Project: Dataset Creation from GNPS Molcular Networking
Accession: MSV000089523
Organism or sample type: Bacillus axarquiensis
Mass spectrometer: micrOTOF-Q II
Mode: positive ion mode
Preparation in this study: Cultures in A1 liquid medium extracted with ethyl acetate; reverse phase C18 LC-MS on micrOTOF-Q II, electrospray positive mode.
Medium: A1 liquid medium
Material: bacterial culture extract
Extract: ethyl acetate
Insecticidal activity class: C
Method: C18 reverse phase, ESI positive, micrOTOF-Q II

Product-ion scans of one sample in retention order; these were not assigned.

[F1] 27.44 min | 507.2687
mzs = { 251.820,263.089,298.334,303.176,327.186,347.173,353.007,369.147,373.104,379.164,396.161,396.373,407.316,452.218,461.229,471.247,505.386,507.272 };
intensities = { 0.019,0.026,0.033,0.019,0.023,0.022,0.022,0.022,0.025,0.019,0.019,0.037,0.027,0.022,0.021,0.019,0.019,1.000 };

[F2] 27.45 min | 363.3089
mzs = { 107.067,128.156,133.068,134.087,161.091,256.118,257.251,262.208,263.175,266.180,272.161,359.385,360.975,361.294 };
intensities = { 0.718,0.535,0.577,0.394,0.591,0.803,0.085,0.493,0.338,0.380,0.563,0.211,0.254,1.000 };

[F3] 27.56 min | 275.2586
mzs = { 89.055,105.083,107.068,255.189,273.155 };
intensities = { 0.358,0.352,1.000,0.271,0.265 };

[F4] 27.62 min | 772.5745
mzs = { 115.072,152.027,270.705,274.169,297.249,308.207,309.240,331.170,339.242,374.298,421.279,423.306,425.230,541.375,677.486,678.506,755.551,772.576 };
intensities = { 0.060,0.060,0.059,0.064,0.072,0.059,0.069,0.059,0.060,0.156,0.060,0.303,0.060,0.061,0.373,0.201,0.068,1.000 };

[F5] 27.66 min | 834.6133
mzs = { 133.089,316.120,327.234,345.038,357.161,397.245,405.233,423.294,439.267,580.039,589.908,635.365,636.411,738.475,817.589,818.610,819.587,834.610 };
intensities = { 0.190,0.091,0.091,0.093,0.175,0.148,0.091,0.099,0.091,0.091,0.088,0.186,0.172,0.108,0.126,0.093,0.091,1.000 };

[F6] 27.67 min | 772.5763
mzs = { 117.091,291.220,309.201,331.258,332.246,350.268,389.318,399.282,409.321,423.307,457.088,463.247,564.366,677.477,678.484,755.548,756.561,772.570 };
intensities = { 0.071,0.076,0.055,0.063,0.057,0.062,0.054,0.053,0.054,0.125,0.050,0.052,0.055,0.517,0.156,0.093,0.144,1.000 };

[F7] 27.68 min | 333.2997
mzs = { 91.048,95.079,101.017,101.932,105.028,130.036,131.048,151.101,242.283,275.100,287.232,299.253,299.679,300.265,314.265,315.172,319.684,331.225 };
intensities = { 0.227,0.387,0.177,0.138,0.249,0.414,0.309,0.149,0.077,0.160,0.199,1.000,0.099,0.376,0.321,0.260,0.083,0.088 };

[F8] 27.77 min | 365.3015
mzs = { 114.066,131.080,151.103,259.212,274.240,277.219,278.219,281.129,295.223,296.261,301.874,313.196,318.271,319.276,323.341,348.318,363.170,363.316 };
intensities = { 0.286,0.226,0.292,0.250,0.190,1.000,0.310,0.173,0.673,0.387,0.256,0.310,0.256,0.196,0.185,0.244,0.244,0.173 };

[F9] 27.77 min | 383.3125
mzs = { 91.048,103.055,105.074,113.092,122.110,127.154,227.121,277.214,278.243,291.236,295.224,296.224,314.314,321.134,336.284,338.341,353.274,365.308 };
intensities = { 0.423,0.229,0.260,0.203,0.203,0.189,0.189,1.000,0.313,0.890,0.956,0.211,0.211,0.207,0.238,0.198,0.198,0.326 };

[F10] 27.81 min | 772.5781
mzs = { 97.061,115.075,273.216,291.210,331.258,373.123,374.305,389.278,423.308,424.315,677.482,678.484,755.557,756.534,757.571,772.576 };
intensities = { 0.021,0.056,0.029,0.027,0.031,0.022,0.073,0.024,0.525,0.059,0.179,0.045,0.055,0.060,0.029,1.000 };

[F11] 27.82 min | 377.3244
mzs = { 89.053,93.060,94.997,105.065,133.085,137.043,151.093,203.988,251.044,252.044,303.185,315.263,329.247,341.234,360.242,374.318,375.299,375.432 };
intensities = { 0.185,0.234,0.087,0.380,0.212,0.201,0.152,0.168,0.652,0.082,0.163,0.158,0.087,0.098,0.114,0.239,1.000,0.228 };

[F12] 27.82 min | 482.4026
mzs = { 265.018,267.005,273.239,281.051,282.049,283.036,283.171,285.017,297.085,298.085,299.063,300.063,301.058,355.069,356.072,357.068,373.095,465.377 };
intensities = { 0.095,0.126,0.109,0.274,0.115,0.194,0.384,0.081,0.419,0.173,1.000,0.415,0.193,0.498,0.260,0.140,0.096,0.224 };

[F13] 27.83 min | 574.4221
mzs = { 105.065,121.064,273.214,279.160,291.234,305.250,315.188,317.247,335.267,336.260,337.193,355.214,403.231,413.299,481.348,482.357,529.371,557.409 };
intensities = { 0.246,0.466,0.278,0.251,0.781,0.292,0.230,0.251,0.768,0.259,0.253,1.000,0.708,0.313,0.321,0.300,0.410,0.754 };

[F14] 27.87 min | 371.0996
mzs = { 105.063,107.071,149.127,267.004,268.262,268.981,285.007,286.015,305.250,309.272,323.257,324.331,337.302,355.068,356.074,368.430,369.285,369.429 };
intensities = { 0.194,0.126,0.108,0.600,0.112,0.274,1.000,0.237,0.220,0.134,0.178,0.283,0.117,0.695,0.443,0.297,0.218,0.817 };

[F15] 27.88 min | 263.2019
mzs = { 95.041,105.069,107.051,109.060,117.066,121.038,121.103,126.032,127.049 };
intensities = { 0.443,0.371,0.969,1.000,0.433,0.557,0.536,0.485,0.289 };

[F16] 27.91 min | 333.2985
mzs = { 93.087,105.055,106.043,107.075,108.083,111.084,129.062,130.042,131.079,269.249,272.239,272.886,273.221,303.197,315.076,316.109,323.071,331.200 };
intensities = { 0.062,0.565,0.310,0.234,0.117,0.083,0.207,0.172,0.262,0.214,0.262,0.283,0.262,0.297,0.062,0.297,0.131,1.000 };

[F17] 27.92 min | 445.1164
mzs = { 341.010,359.025,360.024,443.060,443.331 };
intensities = { 0.070,0.119,0.057,0.059,1.000 };

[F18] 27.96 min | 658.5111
mzs = { 119.044,133.084,291.226,317.244,330.210,357.150,415.261,441.259,443.252,459.284,460.284,461.271,511.361,569.403,641.485,642.501,645.458,658.510 };
intensities = { 0.043,0.053,0.092,0.061,0.139,0.058,0.071,0.043,0.046,0.870,0.308,0.063,0.045,0.150,0.176,0.120,0.148,1.000 };

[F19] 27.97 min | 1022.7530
mzs = { 102.060,115.078,117.086,298.190,322.207,340.212,342.208,356.236,357.141,412.232,425.219,426.269,442.267,526.364,794.484,1005.719,1006.707,1022.757 };
intensities = { 0.039,0.063,0.103,0.042,0.040,0.037,0.038,0.046,0.069,0.040,0.035,0.040,0.033,0.047,0.039,0.068,0.054,1.000 };

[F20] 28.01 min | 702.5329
mzs = { 133.086,307.261,353.222,373.115,459.280,501.362,503.308,504.311,505.311,613.425,685.507,686.523,702.537 };
intensities = { 0.040,0.053,0.032,0.062,0.043,0.036,0.748,0.161,0.039,0.037,0.058,0.039,1.000 };

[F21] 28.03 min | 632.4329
mzs = { 121.065,161.130,291.230,307.266,309.267,329.215,335.253,345.183,357.144,367.252,489.267,533.363,544.338,598.359,615.406,617.452,630.438,632.435 };
intensities = { 0.035,0.042,0.046,0.037,0.032,0.071,0.040,0.032,0.071,0.030,0.029,0.037,0.042,0.029,0.060,0.040,0.033,1.000 };

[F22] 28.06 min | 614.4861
mzs = { 121.068,133.086,291.237,309.190,313.203,327.197,329.207,397.241,399.234,415.256,416.250,417.254,525.385,579.530,597.455,598.459,601.429,614.479 };
intensities = { 0.044,0.044,0.162,0.046,0.088,0.045,0.082,0.056,0.114,1.000,0.110,0.051,0.158,0.048,0.140,0.077,0.127,0.403 };

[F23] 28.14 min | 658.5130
mzs = { 133.081,415.254,459.280,460.282,461.288,641.481,658.510 };
intensities = { 0.069,0.044,1.000,0.224,0.048,0.084,0.774 };

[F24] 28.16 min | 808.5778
mzs = { 105.065,119.047,121.060,161.089,262.097,289.208,291.227,295.190,355.277,379.776,437.329,595.045,657.446,663.602,716.490,756.293,791.535,792.529 };
intensities = { 0.415,0.481,1.000,0.453,0.519,0.415,0.764,0.415,0.509,0.481,0.641,0.472,0.509,0.425,0.707,0.434,0.575,0.811 };

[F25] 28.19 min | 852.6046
mzs = { 122.106,273.268,279.148,291.232,292.066,357.137,358.042,372.103,388.246,406.233,430.249,439.340,442.261,469.326,542.170,644.447,836.579,837.575 };
intensities = { 0.232,0.237,0.211,0.290,1.000,0.710,0.211,0.226,0.258,0.216,0.332,0.216,0.237,0.216,0.542,0.226,0.321,0.216 };

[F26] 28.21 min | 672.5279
mzs = { 107.039,117.087,273.233,311.244,318.276,330.220,335.241,357.147,358.152,359.143,406.336,423.324,463.360,577.392,655.516,656.489,670.458,672.521 };
intensities = { 0.073,0.092,0.219,0.072,0.073,0.100,0.087,0.347,0.254,0.112,0.071,0.430,0.162,0.072,0.154,0.102,0.086,1.000 };

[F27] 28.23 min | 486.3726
mzs = { 118.079,120.083,121.062,133.090,261.220,285.163,291.235,305.248,306.246,315.190,329.207,335.262,343.209,345.269,441.308,469.352,484.328,484.495 };
intensities = { 0.210,0.352,0.607,0.228,0.224,0.316,0.591,1.000,0.242,0.603,0.235,0.282,0.309,0.226,0.296,0.627,0.221,0.205 };

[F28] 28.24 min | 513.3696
mzs = { 94.065,100.098,105.073,270.256,291.218,327.206,331.908,333.262,357.139,363.271,383.338,401.211,416.238,417.164,428.178,510.567,511.326,511.561 };
intensities = { 0.266,0.312,0.780,0.509,0.399,0.480,0.289,0.283,0.902,0.277,0.370,0.283,0.277,0.300,0.300,0.353,1.000,0.688 };

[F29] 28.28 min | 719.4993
mzs = { 121.069,291.228,328.254,329.304,335.262,350.269,374.338,443.267,569.397,577.503,612.900,703.489,704.513,710.993,711.503,711.974,717.533,719.492 };
intensities = { 0.297,0.295,0.212,0.311,0.194,0.185,0.170,0.189,0.482,0.317,0.189,0.432,0.219,0.586,0.271,0.265,0.199,1.000 };

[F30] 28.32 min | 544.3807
mzs = { 87.034,112.085,119.091,259.124,276.147,291.226,292.231,335.273,357.143,401.209,402.231,415.347,525.359,527.349,528.366,529.366,542.156,544.379 };
intensities = { 0.043,0.038,0.055,0.056,0.060,0.281,0.076,0.080,0.083,0.119,0.055,0.042,0.041,0.076,0.070,0.052,0.043,1.000 };

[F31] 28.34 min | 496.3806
mzs = { 101.024,107.086,121.027,130.039,309.167,357.155,358.141,359.137,360.141,403.307,412.265,437.340,444.123,445.108,479.366,480.472,494.364,494.470 };
intensities = { 0.108,0.103,0.103,1.000,0.110,0.281,0.129,0.200,0.106,0.110,0.103,0.131,0.156,0.115,0.221,0.140,0.161,0.207 };

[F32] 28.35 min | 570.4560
mzs = { 133.089,327.196,371.228,372.229,570.452 };
intensities = { 0.051,0.049,1.000,0.169,0.170 };

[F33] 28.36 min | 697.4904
mzs = { 117.086,133.083,265.166,285.278,305.747,309.189,317.772,329.298,350.348,352.133,357.149,371.149,397.231,441.277,452.379,485.287,591.366,694.419 };
intensities = { 0.680,0.589,0.378,1.000,0.433,0.491,0.244,0.491,0.258,0.255,0.505,0.313,0.375,0.313,0.247,0.276,0.316,0.294 };

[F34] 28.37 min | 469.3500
mzs = { 91.055,105.062,109.059,121.048,141.128,292.230,299.267,357.136,384.243,397.296,411.271,415.322,416.322,450.433,451.417,454.385,467.334,467.536 };
intensities = { 0.489,0.713,0.947,0.564,0.489,0.851,0.734,0.595,0.511,0.819,0.511,0.978,0.798,0.574,1.000,0.957,0.776,0.978 };

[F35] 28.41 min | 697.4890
mzs = { 133.086,283.189,285.275,305.744,317.711,327.186,327.757,329.312,330.304,357.142,394.293,398.252,523.438,688.966,689.971,690.478,695.516,697.480 };
intensities = { 0.333,0.308,0.567,0.273,0.200,0.207,0.250,0.572,0.216,0.294,0.292,0.235,0.191,0.289,0.264,0.241,0.298,1.000 };

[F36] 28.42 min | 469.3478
mzs = { 95.009,97.099,100.072,107.092,110.055,121.055,131.119,177.076,261.133,335.269,393.252,415.317,416.333,433.413,436.226,437.316,444.142,454.386 };
intensities = { 0.436,0.393,0.658,0.453,0.393,0.530,0.376,0.385,0.539,0.445,0.393,1.000,0.385,0.590,0.496,0.726,0.522,0.487 };

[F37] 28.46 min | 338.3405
mzs = { 93.067,95.081,100.072,108.038,109.096,111.126,128.097,296.280,302.218,303.299,304.319,310.133,318.273,320.164,321.318,322.359,336.289,338.342 };
intensities = { 0.134,0.278,0.376,0.714,0.215,0.183,0.123,0.114,0.114,0.417,0.120,0.131,0.117,0.174,0.512,0.117,0.322,1.000 };

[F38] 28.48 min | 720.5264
mzs = { 105.067,291.237,317.246,335.255,357.218,423.310,443.270,511.376,569.404,570.409,571.416,577.500,578.507,627.443,703.496,704.518,718.523,720.526 };
intensities = { 0.034,0.087,0.030,0.051,0.038,0.026,0.053,0.027,0.142,0.058,0.028,0.041,0.026,0.040,0.191,0.069,0.037,1.000 };

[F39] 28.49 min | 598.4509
mzs = { 95.088,109.099,175.095,255.232,256.233,270.027,283.255,311.271,357.155,399.327,416.260,545.130,581.428,582.435,583.433,595.337,596.350,596.523 };
intensities = { 0.134,0.090,0.065,1.000,0.297,0.071,0.082,0.085,0.140,0.177,0.112,0.073,0.291,0.220,0.130,0.135,0.088,0.097 };

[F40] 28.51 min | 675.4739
mzs = { 133.089,285.278,291.230,295.684,327.757,329.308,330.207,349.772,353.217,399.232,525.381,526.367,543.383,659.471,666.966,667.458,673.495,675.469 };
intensities = { 0.428,0.353,0.421,0.279,0.353,0.485,1.000,0.305,0.262,0.406,0.626,0.228,0.337,0.645,0.268,0.310,0.222,0.445 };

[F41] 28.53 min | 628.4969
mzs = { 133.087,273.242,274.241,279.183,307.258,355.077,355.205,361.289,371.111,379.309,380.299,419.337,420.339,495.379,611.464,612.461,615.435,628.495 };
intensities = { 0.097,0.883,0.193,0.140,0.101,0.161,0.150,0.231,0.097,0.371,0.217,0.520,0.095,0.109,0.456,0.310,0.104,1.000 };

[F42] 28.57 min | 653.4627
mzs = { 117.088,130.040,133.083,282.213,285.279,286.262,309.181,317.700,327.762,328.258,329.299,349.785,353.221,356.271,415.260,537.485,637.493,651.388 };
intensities = { 0.215,0.416,0.222,0.234,1.000,0.205,0.312,0.259,0.302,0.205,0.442,0.314,0.222,0.215,0.179,0.256,0.227,0.188 };

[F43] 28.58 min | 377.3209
mzs = { 87.032,99.080,104.983,107.054,112.100,131.074,199.798,261.113,279.200,293.285,299.225,300.206,316.290,326.233,326.341,336.156,341.268,375.282 };
intensities = { 0.610,0.532,0.623,0.688,0.610,0.584,0.545,0.623,1.000,0.480,0.688,0.493,0.584,0.558,0.493,0.467,0.740,0.960 };

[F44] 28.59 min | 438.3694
mzs = { 91.050,97.102,110.057,133.086,239.141,271.270,283.217,301.287,324.076,357.148,358.144,363.303,384.251,388.270,398.171,399.185,421.353,422.358 };
intensities = { 0.067,0.048,0.056,0.291,0.076,0.064,0.065,0.115,0.109,0.425,0.191,0.179,0.058,0.053,0.072,0.051,1.000,0.145 };

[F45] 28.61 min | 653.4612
mzs = { 133.083,265.161,285.276,286.271,295.692,309.191,327.198,328.256,329.307,353.216,355.259,371.226,391.340,397.244,441.275,537.483,644.956,645.472 };
intensities = { 0.639,0.286,0.738,0.225,0.268,0.379,0.345,0.621,1.000,0.568,0.239,0.272,0.227,0.397,0.304,0.282,0.235,0.280 };

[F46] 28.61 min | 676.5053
mzs = { 117.091,291.232,292.229,305.252,313.197,323.185,330.205,335.258,355.202,399.234,525.381,526.386,543.384,583.425,584.421,659.472,660.475,676.500 };
intensities = { 0.056,0.217,0.089,0.092,0.087,0.055,0.224,0.077,0.085,0.210,0.363,0.071,0.067,0.113,0.067,0.309,0.186,1.000 };

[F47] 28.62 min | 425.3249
mzs = { 107.066,117.069,149.021,257.266,287.288,291.223,291.324,292.250,355.256,356.261,365.196,409.270,423.309 };
intensities = { 0.040,0.059,0.046,0.042,0.042,0.095,0.041,0.041,0.093,0.081,0.065,0.061,1.000 };

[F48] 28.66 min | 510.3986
mzs = { 95.082,255.232,256.232,268.299,270.308,373.136,491.325,493.369,508.537 };
intensities = { 0.063,1.000,0.163,0.041,0.041,0.048,0.053,0.075,0.198 };

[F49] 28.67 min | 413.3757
mzs = { 91.048,100.072,105.079,117.067,131.096,277.211,295.304,311.258,312.286,315.271,329.357,352.280,373.118,379.314,394.325,395.370,396.366,411.357 };
intensities = { 0.195,0.101,0.107,0.206,0.114,0.101,0.119,0.101,0.110,0.150,0.107,0.107,0.114,0.136,0.134,1.000,0.259,0.324 };

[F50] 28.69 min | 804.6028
mzs = { 105.070,129.082,133.081,264.140,291.231,354.216,357.164,373.107,423.307,469.231,605.368,606.384,609.476,633.445,657.478,724.748,787.502,804.598 };
intensities = { 0.134,0.136,0.072,0.084,0.102,0.090,0.121,0.112,0.075,0.077,0.147,0.082,0.089,0.137,0.095,0.077,0.084,1.000 };

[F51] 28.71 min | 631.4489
mzs = { 133.085,285.281,291.230,297.088,299.065,329.307,335.263,355.067,355.208,357.067,371.111,395.362,396.364,397.242,413.377,414.383,481.360,615.445 };
intensities = { 0.370,0.321,0.180,0.226,0.615,0.321,0.191,0.580,0.239,0.259,0.216,0.381,0.446,0.204,1.000,0.906,0.227,0.451 };

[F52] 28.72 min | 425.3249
mzs = { 255.236,256.235,291.229,365.191,373.331,423.307,425.321 };
intensities = { 0.043,0.069,0.054,0.052,0.084,1.000,0.147 };

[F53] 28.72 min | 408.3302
mzs = { 87.039,91.048,100.093,105.068,149.113,228.045,340.189,347.150,349.272,355.246,357.327,365.387,369.237,389.341,391.314,406.288,406.667,408.328 };
intensities = { 0.366,1.000,0.405,0.389,0.351,0.267,0.351,0.305,0.435,0.496,0.290,0.351,0.405,0.405,0.733,0.366,0.298,0.290 };

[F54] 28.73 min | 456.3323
mzs = { 87.039,93.069,99.002,102.058,271.144,291.235,292.169,292.246,307.234,311.248,347.215,373.116,391.316,424.330,438.334,439.234,445.450,456.327 };
intensities = { 0.586,0.336,0.236,0.260,0.375,1.000,0.279,0.236,0.240,0.308,0.236,0.269,0.279,0.341,0.389,0.240,0.279,0.630 };

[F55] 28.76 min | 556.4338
mzs = { 100.071,154.088,272.155,273.146,290.186,371.229,411.350,412.349,413.353,429.375,511.408,521.409,522.386,528.433,538.422,539.416,540.415,556.435 };
intensities = { 0.177,0.094,0.197,0.293,0.135,0.073,0.223,0.708,0.140,0.102,0.087,0.138,0.115,0.273,1.000,0.514,0.114,0.538 };

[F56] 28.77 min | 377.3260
mzs = { 89.057,102.079,105.066,120.089,123.102,255.235,256.243,292.225,293.219,299.229,325.303,335.185,336.277,340.292,341.285,344.220,362.289,375.310 };
intensities = { 0.104,0.080,0.098,0.090,0.076,1.000,0.086,0.100,0.114,0.092,0.078,0.090,0.120,0.371,0.143,0.076,0.076,0.169 };

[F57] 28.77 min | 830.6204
mzs = { 99.074,349.264,360.026,361.371,382.322,389.284,411.369,413.323,439.375,448.287,492.470,600.443,627.484,695.407,788.283,813.630,814.594,830.630 };
intensities = { 0.110,0.162,0.119,0.119,0.150,0.174,0.150,0.134,0.107,0.105,0.126,0.105,0.181,0.103,0.134,0.107,0.267,1.000 };

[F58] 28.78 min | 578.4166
mzs = { 102.082,103.010,110.059,117.068,154.086,296.111,347.056,356.221,357.142,371.257,395.360,441.333,473.385,557.384,574.573,575.383,576.411,578.415 };
intensities = { 0.012,0.014,0.020,0.014,0.011,0.011,0.012,0.018,0.013,0.021,0.012,0.050,0.012,0.012,0.016,0.026,0.014,1.000 };

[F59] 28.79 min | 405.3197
mzs = { 97.090,109.098,112.022,123.072,151.103,257.112,270.059,277.215,281.245,282.112,295.188,306.241,330.187,349.276,355.272,360.297,403.291,403.398 };
intensities = { 0.415,0.415,0.349,0.547,0.425,0.377,0.679,0.670,0.434,0.500,0.358,0.358,0.623,0.358,0.462,0.434,0.764,1.000 };

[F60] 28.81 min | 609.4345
mzs = { 117.090,133.090,265.164,275.214,283.180,285.273,286.280,299.057,309.191,327.199,327.754,329.309,353.218,372.212,397.247,417.356,435.349,495.296 };
intensities = { 0.384,0.575,0.322,0.175,0.379,1.000,0.283,0.177,0.694,0.216,0.377,0.611,0.729,0.209,0.250,0.248,0.172,0.191 };

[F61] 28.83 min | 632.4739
mzs = { 121.066,269.173,291.232,305.247,331.258,335.254,337.200,355.068,355.210,356.211,371.099,441.306,481.353,482.353,539.396,615.449,616.442,632.471 };
intensities = { 0.126,0.186,0.248,0.186,0.182,0.346,0.220,0.178,0.428,0.196,0.117,0.101,0.535,0.213,0.219,0.701,0.260,1.000 };

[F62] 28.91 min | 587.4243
mzs = { 121.064,133.080,265.168,285.275,291.233,305.253,309.186,311.188,312.178,329.298,331.263,349.273,355.205,356.212,435.347,437.319,455.331,571.419 };
intensities = { 0.183,0.280,0.266,0.328,0.510,0.266,0.198,1.000,0.162,0.253,0.464,0.188,0.368,0.202,0.160,0.315,0.295,0.806 };

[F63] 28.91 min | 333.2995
mzs = { 101.002,105.088,107.080,109.102,119.079,124.127,126.099,140.077,159.043,163.846,255.244,288.125,293.237,297.269,302.207,304.169,315.280,331.178 };
intensities = { 0.351,0.427,0.290,0.443,0.298,0.153,0.252,0.275,0.183,0.084,1.000,0.282,0.397,0.244,0.282,0.198,0.374,0.397 };

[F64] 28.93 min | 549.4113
mzs = { 91.058,101.059,102.128,115.068,117.087,260.984,291.220,298.343,299.359,346.130,349.254,350.245,383.223,407.295,448.260,465.354,546.391,547.370 };
intensities = { 0.157,0.171,0.132,0.205,1.000,0.160,0.520,0.185,0.183,0.160,0.444,0.236,0.143,0.444,0.163,0.197,0.163,0.253 };

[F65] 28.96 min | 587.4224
mzs = { 117.089,119.081,133.084,265.162,285.280,291.233,293.181,305.245,309.197,311.185,329.301,331.262,349.274,355.222,437.319,495.360,571.409,572.432 };
intensities = { 0.271,0.260,0.551,0.281,0.349,0.781,0.238,0.248,0.313,1.000,0.333,0.438,0.238,0.278,0.390,0.248,0.848,0.318 };

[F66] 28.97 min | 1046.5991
mzs = { 120.076,259.257,293.195,357.130,384.243,408.242,455.204,596.300,685.483,723.389,802.427,803.461,803.967,804.443,858.270,874.732,933.530,1046.611 };
intensities = { 0.019,0.014,0.016,0.014,0.025,0.016,0.018,0.021,0.019,0.024,0.017,0.023,0.019,0.015,0.018,0.017,0.045,1.000 };

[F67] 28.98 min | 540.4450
mzs = { 141.178,271.154,273.241,292.054,305.253,311.191,318.244,331.286,355.215,411.282,424.411,425.362,523.444,524.411,527.398,537.352,537.571,538.589 };
intensities = { 0.063,0.091,0.436,0.082,0.069,0.079,0.069,0.110,0.061,0.061,0.063,0.060,0.118,0.086,0.060,0.064,0.288,1.000 };

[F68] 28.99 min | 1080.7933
mzs = { 117.090,301.364,309.268,328.177,342.405,357.138,363.222,423.299,442.204,455.287,750.540,937.864,1008.637,1009.649,1064.817,1066.761,1068.700,1080.785 };
intensities = { 0.150,0.033,0.036,0.035,0.033,0.052,0.034,0.051,0.038,0.051,0.036,0.041,0.053,0.052,0.051,0.035,0.059,1.000 };

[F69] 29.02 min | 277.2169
mzs = { 91.054,95.074,105.083,110.101,120.083,121.061,125.097,149.027,260.216,277.216 };
intensities = { 0.513,0.159,0.451,0.142,0.124,0.301,0.460,0.319,0.265,1.000 };

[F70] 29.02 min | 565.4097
mzs = { 89.057,117.089,133.081,265.164,281.285,298.349,309.198,312.325,329.313,330.310,333.176,353.221,357.132,397.244,547.334,549.424,562.571,563.562 };
intensities = { 0.218,0.226,1.000,0.332,0.242,0.240,0.213,0.501,0.316,0.286,0.233,0.262,0.211,0.251,0.365,0.209,0.332,0.378 };

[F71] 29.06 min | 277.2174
mzs = { 91.046,94.031,95.080,105.059,105.131,107.054,109.092,117.076,118.065,121.043,133.072,137.092,149.022,235.221,250.243,259.216,269.971,277.218 };
intensities = { 0.348,0.148,0.135,0.235,0.029,0.213,0.352,0.197,0.152,0.168,0.139,0.132,0.223,0.065,0.097,0.084,0.039,1.000 };

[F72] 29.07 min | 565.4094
mzs = { 117.085,133.083,265.160,267.164,283.173,285.275,296.328,298.346,309.182,312.322,327.201,329.308,353.217,357.146,485.300,547.330,562.560,563.344 };
intensities = { 0.254,0.827,0.639,0.273,0.355,0.979,0.346,0.408,0.481,0.410,0.290,1.000,0.502,0.459,0.267,0.385,0.280,0.259 };

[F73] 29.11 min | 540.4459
mzs = { 105.077,273.244,274.244,290.280,291.240,298.346,305.244,311.177,331.286,357.142,389.330,495.384,523.417,524.422,527.389,537.575,538.591,538.746 };
intensities = { 0.051,0.563,0.132,0.054,0.080,0.067,0.067,0.078,0.182,0.065,0.053,0.064,0.202,0.077,0.078,0.172,1.000,0.065 };

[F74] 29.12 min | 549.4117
mzs = { 105.066,107.079,115.073,117.093,119.088,143.072,291.216,298.351,349.246,367.265,398.200,407.304,408.302,425.315,482.348,531.266,546.434,547.406 };
intensities = { 0.330,0.253,0.294,0.931,1.000,0.172,0.637,0.206,0.318,0.257,0.206,0.523,0.202,0.161,0.187,0.390,0.176,0.320 };
